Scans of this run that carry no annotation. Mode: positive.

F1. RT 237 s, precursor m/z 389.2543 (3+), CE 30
1) mz 123.117 abund 10000
2) mz 202.108 abund 8970
3) mz 284.684 abund 6904
4) mz 216.123 abund 6895
5) mz 143.094 abund 6138
6) mz 302.197 abund 4019
7) mz 160.756 abund 3313
8) mz 379.959 abund 3306
9) mz 604.807 abund 3254

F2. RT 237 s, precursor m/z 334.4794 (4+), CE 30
1) mz 202.109 abund 10000
2) mz 193.139 abund 5005
3) mz 698.259 abund 2974
4) mz 184.133 abund 2656
5) mz 193.641 abund 2146
6) mz 143.592 abund 2126
7) mz 273.414 abund 2117

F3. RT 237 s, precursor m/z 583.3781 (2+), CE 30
1) mz 216.123 abund 10000
2) mz 123.117 abund 5342
3) mz 202.108 abund 3960
4) mz 485.287 abund 3049
5) mz 285.183 abund 2402
6) mz 284.187 abund 2311
7) mz 375.769 abund 2073
8) mz 476.317 abund 2039
9) mz 325.722 abund 1963
10) mz 334.728 abund 1907
11) mz 184.170 abund 1821
12) mz 284.685 abund 1696
13) mz 298.202 abund 1464
14) mz 217.126 abund 1349
15) mz 585.376 abund 1256
16) mz 166.159 abund 1167
17) mz 583.381 abund 1085
18) mz 335.230 abund 1049
19) mz 467.349 abund 1028
20) mz 385.269 abund 1005
21) mz 868.556 abund 1000
22) mz 567.365 abund 984
23) mz 768.468 abund 976
24) mz 476.821 abund 894
25) mz 391.747 abund 850
26) mz 159.066 abund 819
27) mz 426.275 abund 782
28) mz 376.269 abund 780

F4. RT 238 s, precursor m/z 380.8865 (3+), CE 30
1) mz 216.124 abund 10000
2) mz 123.117 abund 7422
3) mz 202.107 abund 6050
4) mz 346.150 abund 5234
5) mz 143.094 abund 4141
6) mz 159.065 abund 2051
7) mz 215.116 abund 1722
8) mz 209.019 abund 1221
9) mz 560.265 abund 1202
10) mz 120.704 abund 1188
11) mz 416.235 abund 1177
12) mz 266.610 abund 1144
13) mz 125.754 abund 1139
14) mz 265.461 abund 1115
15) mz 171.897 abund 1092
16) mz 250.159 abund 1059

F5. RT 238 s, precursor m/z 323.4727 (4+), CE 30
1) mz 202.108 abund 10000
2) mz 171.126 abund 4409
3) mz 143.095 abund 4404
4) mz 193.140 abund 4382
5) mz 137.008 abund 2717
6) mz 220.001 abund 2510

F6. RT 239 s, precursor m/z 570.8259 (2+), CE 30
1) mz 216.123 abund 10000
2) mz 123.117 abund 2988
3) mz 202.108 abund 2384
4) mz 159.066 abund 1733
5) mz 249.113 abund 1696
6) mz 360.165 abund 1320
7) mz 284.186 abund 1307
8) mz 217.130 abund 986
9) mz 356.706 abund 929
10) mz 284.687 abund 928
11) mz 346.149 abund 925
12) mz 242.141 abund 905
13) mz 816.705 abund 897
14) mz 181.402 abund 884
15) mz 706.810 abund 838
16) mz 138.015 abund 789

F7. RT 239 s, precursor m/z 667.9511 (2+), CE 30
1) mz 184.170 abund 10000
2) mz 202.109 abund 9766
3) mz 868.546 abund 8643
4) mz 517.864 abund 8418
5) mz 517.356 abund 6914
6) mz 166.158 abund 6899
7) mz 767.071 abund 6738
8) mz 177.232 abund 5352

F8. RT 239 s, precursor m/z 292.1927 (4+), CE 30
1) mz 202.107 abund 10000
2) mz 123.117 abund 7954
3) mz 143.094 abund 6162
4) mz 216.124 abund 2307
5) mz 145.050 abund 2239
6) mz 302.197 abund 2173
7) mz 184.134 abund 1907
8) mz 193.139 abund 1799
9) mz 300.676 abund 1411
10) mz 155.436 abund 1351
11) mz 160.435 abund 1323
12) mz 258.168 abund 1281
13) mz 170.801 abund 1259
14) mz 250.657 abund 1227
15) mz 136.141 abund 1225
16) mz 171.126 abund 1219

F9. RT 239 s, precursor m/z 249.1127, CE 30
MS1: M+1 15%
1) mz 249.113 abund 10000
2) mz 187.077 abund 5664
3) mz 118.861 abund 4368
4) mz 103.882 abund 3987

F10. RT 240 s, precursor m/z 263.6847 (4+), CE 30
1) mz 202.108 abund 10000
2) mz 123.117 abund 9858
3) mz 193.139 abund 5459
4) mz 302.198 abund 4067
5) mz 193.640 abund 2949
6) mz 143.094 abund 2842
7) mz 148.710 abund 2487

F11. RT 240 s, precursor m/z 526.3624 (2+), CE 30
1) mz 375.766 abund 10000
2) mz 123.117 abund 8296
3) mz 285.183 abund 5571
4) mz 202.108 abund 5522
5) mz 442.280 abund 4309
6) mz 437.744 abund 4229
7) mz 403.393 abund 4167
8) mz 335.225 abund 3823
9) mz 868.564 abund 3599
10) mz 385.270 abund 3350
11) mz 155.429 abund 2998

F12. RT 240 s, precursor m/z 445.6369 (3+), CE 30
1) mz 202.108 abund 10000
2) mz 334.732 abund 6343
3) mz 485.285 abund 3799
4) mz 585.374 abund 3386
5) mz 385.270 abund 2764
6) mz 222.805 abund 2739
7) mz 284.186 abund 2698
8) mz 256.958 abund 2435

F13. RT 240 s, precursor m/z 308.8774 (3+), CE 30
1) mz 143.094 abund 10000
2) mz 202.108 abund 9961
3) mz 123.117 abund 9043
4) mz 258.171 abund 6396
5) mz 302.197 abund 3694
6) mz 102.092 abund 3330
7) mz 245.150 abund 2903
8) mz 145.050 abund 2424
9) mz 227.140 abund 2290
10) mz 190.126 abund 1974
11) mz 184.134 abund 1875
12) mz 193.140 abund 1619
13) mz 271.179 abund 1616
14) mz 143.597 abund 1571
15) mz 114.565 abund 1427
16) mz 124.121 abund 1322
17) mz 345.240 abund 1288
18) mz 284.188 abund 1213
19) mz 324.220 abund 1170
20) mz 203.111 abund 981
21) mz 120.059 abund 980
22) mz 458.281 abund 955
23) mz 162.076 abund 907
24) mz 140.144 abund 882
25) mz 101.023 abund 866
26) mz 259.174 abund 857
27) mz 216.125 abund 833
28) mz 243.148 abund 718

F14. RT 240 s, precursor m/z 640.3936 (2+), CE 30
1) mz 216.124 abund 10000
2) mz 202.108 abund 3616
3) mz 432.787 abund 3240
4) mz 481.401 abund 2239
5) mz 198.714 abund 2231
6) mz 173.676 abund 1967
7) mz 528.334 abund 1886

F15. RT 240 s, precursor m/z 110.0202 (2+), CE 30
1) mz 87.004 abund 10000
2) mz 77.999 abund 4595
3) mz 89.507 abund 4541
4) mz 98.512 abund 4509
5) mz 110.020 abund 2866
6) mz 113.964 abund 2600
7) mz 131.975 abund 1598
8) mz 88.004 abund 914
9) mz 99.512 abund 782
10) mz 154.991 abund 676
11) mz 87.505 abund 578
12) mz 118.528 abund 383
13) mz 86.007 abund 365
14) mz 90.008 abund 346
15) mz 99.014 abund 346
16) mz 68.993 abund 303
17) mz 98.014 abund 289
18) mz 78.500 abund 229
19) mz 107.020 abund 218

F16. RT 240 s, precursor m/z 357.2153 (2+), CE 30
1) mz 143.095 abund 10000
2) mz 216.124 abund 8145
3) mz 123.117 abund 6060
4) mz 202.108 abund 5952
5) mz 250.154 abund 5376
6) mz 156.102 abund 1934
7) mz 81.070 abund 1882
8) mz 159.065 abund 1849
9) mz 143.596 abund 1693
10) mz 293.682 abund 1565
11) mz 174.348 abund 1498
12) mz 217.128 abund 1450
13) mz 416.226 abund 1381
14) mz 107.478 abund 1324

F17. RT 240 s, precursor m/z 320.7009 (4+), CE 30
1) mz 143.094 abund 10000
2) mz 202.108 abund 9941
3) mz 216.124 abund 6348
4) mz 250.154 abund 3081
5) mz 250.658 abund 3052
6) mz 190.125 abund 2590
7) mz 184.134 abund 2568
8) mz 204.998 abund 2334
9) mz 486.109 abund 2268
10) mz 304.010 abund 2123
11) mz 162.076 abund 2109

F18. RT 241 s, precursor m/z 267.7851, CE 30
1) mz 202.108 abund 10000
2) mz 193.139 abund 9111
3) mz 143.095 abund 7290
4) mz 145.050 abund 4934
5) mz 194.493 abund 3816
6) mz 207.726 abund 3442

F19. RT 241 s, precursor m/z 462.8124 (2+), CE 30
1) mz 258.171 abund 10000
2) mz 102.091 abund 8457
3) mz 585.367 abund 2764
4) mz 825.786 abund 2585
5) mz 99.352 abund 2534
6) mz 123.117 abund 2458
7) mz 223.996 abund 2429
8) mz 401.373 abund 2186

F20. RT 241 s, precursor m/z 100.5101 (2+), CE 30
1) mz 59.061 abund 10000
2) mz 79.018 abund 4011
3) mz 70.013 abund 2949
4) mz 60.044 abund 1500
5) mz 88.024 abund 1331
6) mz 162.228 abund 1176
7) mz 58.764 abund 1133
8) mz 66.228 abund 1055
9) mz 145.316 abund 926

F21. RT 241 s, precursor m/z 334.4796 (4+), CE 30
1) mz 202.108 abund 10000
2) mz 193.139 abund 3875
3) mz 284.683 abund 3525
4) mz 302.197 abund 2588
5) mz 143.095 abund 2264
6) mz 1141.429 abund 2218
7) mz 284.188 abund 2000
8) mz 186.290 abund 1919
9) mz 1197.536 abund 1914
10) mz 695.880 abund 1823
11) mz 594.933 abund 1787
12) mz 218.652 abund 1754
13) mz 141.277 abund 1702
14) mz 162.076 abund 1670

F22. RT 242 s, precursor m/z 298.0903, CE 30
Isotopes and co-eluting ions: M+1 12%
1) mz 298.091 abund 10000
2) mz 221.310 abund 3347
3) mz 71.163 abund 3042
4) mz 250.044 abund 3035
5) mz 103.362 abund 2986
6) mz 216.374 abund 2954
7) mz 117.535 abund 2942
8) mz 81.070 abund 2922
9) mz 104.225 abund 2842
10) mz 67.787 abund 2817

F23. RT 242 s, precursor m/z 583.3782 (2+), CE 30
1) mz 216.124 abund 10000
2) mz 123.117 abund 4158
3) mz 287.457 abund 3357
4) mz 325.727 abund 3298
5) mz 485.279 abund 3149
6) mz 794.955 abund 3132
7) mz 199.247 abund 2988
8) mz 210.923 abund 2825
9) mz 202.107 abund 2764
10) mz 184.172 abund 2524
11) mz 442.274 abund 2416
12) mz 153.230 abund 2225
13) mz 530.995 abund 2126

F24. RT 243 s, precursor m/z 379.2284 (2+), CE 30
1) mz 216.123 abund 10000
2) mz 123.117 abund 7910
3) mz 260.149 abund 7202
4) mz 165.108 abund 6470
5) mz 246.134 abund 6235
6) mz 272.168 abund 5869
7) mz 202.109 abund 4600
8) mz 159.066 abund 2810
9) mz 460.260 abund 2615
10) mz 184.134 abund 2568
11) mz 220.120 abund 2251
12) mz 503.296 abund 1987
13) mz 272.670 abund 1974
14) mz 81.070 abund 1741
15) mz 124.121 abund 1714
16) mz 214.537 abund 1675
17) mz 416.228 abund 1602
18) mz 99.857 abund 1438
19) mz 175.564 abund 1410

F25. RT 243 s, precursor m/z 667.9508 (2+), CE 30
1) mz 184.170 abund 10000
2) mz 375.767 abund 7871
3) mz 202.108 abund 6826
4) mz 385.268 abund 5630
5) mz 517.350 abund 5298
6) mz 868.548 abund 4844
7) mz 198.089 abund 4402
8) mz 322.285 abund 4243
9) mz 376.271 abund 4041
10) mz 573.917 abund 4011
11) mz 240.998 abund 3337

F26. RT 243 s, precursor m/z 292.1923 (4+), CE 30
1) mz 202.108 abund 10000
2) mz 123.117 abund 9995
3) mz 216.124 abund 5820
4) mz 143.094 abund 5396
5) mz 193.139 abund 4080
6) mz 1041.139 abund 3293
7) mz 234.179 abund 3286
8) mz 218.432 abund 2983
9) mz 249.859 abund 2710
10) mz 227.140 abund 2539
11) mz 202.209 abund 2461

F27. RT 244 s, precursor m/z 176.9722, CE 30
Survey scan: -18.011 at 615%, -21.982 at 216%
1) mz 149.060 abund 10000
2) mz 114.972 abund 9347
3) mz 149.028 abund 5426
4) mz 43.906 abund 4376
5) mz 70.049 abund 4115

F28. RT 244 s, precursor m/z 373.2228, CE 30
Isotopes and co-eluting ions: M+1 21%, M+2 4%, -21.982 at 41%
1) mz 123.117 abund 10000
2) mz 122.362 abund 9043
3) mz 81.796 abund 8218
4) mz 79.906 abund 7964
5) mz 90.068 abund 7935
6) mz 54.204 abund 7759
7) mz 100.539 abund 7734
8) mz 81.506 abund 7568
9) mz 230.557 abund 7500

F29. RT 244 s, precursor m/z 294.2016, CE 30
1) mz 123.117 abund 10000
2) mz 253.883 abund 7090
3) mz 129.835 abund 5005
4) mz 81.070 abund 4614

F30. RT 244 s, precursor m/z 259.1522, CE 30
1) mz 259.152 abund 10000
2) mz 123.117 abund 2361
3) mz 202.109 abund 1467
4) mz 143.094 abund 1254
5) mz 81.070 abund 1046
6) mz 219.932 abund 765
7) mz 234.043 abund 757
8) mz 89.004 abund 699

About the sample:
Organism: Thermus thermophilus
Mass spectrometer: Thermo Orbitrap Exploris 120
Group: thermophile
Method: positive ion mode
Strain: isolate AR1
Treatment: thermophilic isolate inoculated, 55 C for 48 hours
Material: sterilized milk culture
Run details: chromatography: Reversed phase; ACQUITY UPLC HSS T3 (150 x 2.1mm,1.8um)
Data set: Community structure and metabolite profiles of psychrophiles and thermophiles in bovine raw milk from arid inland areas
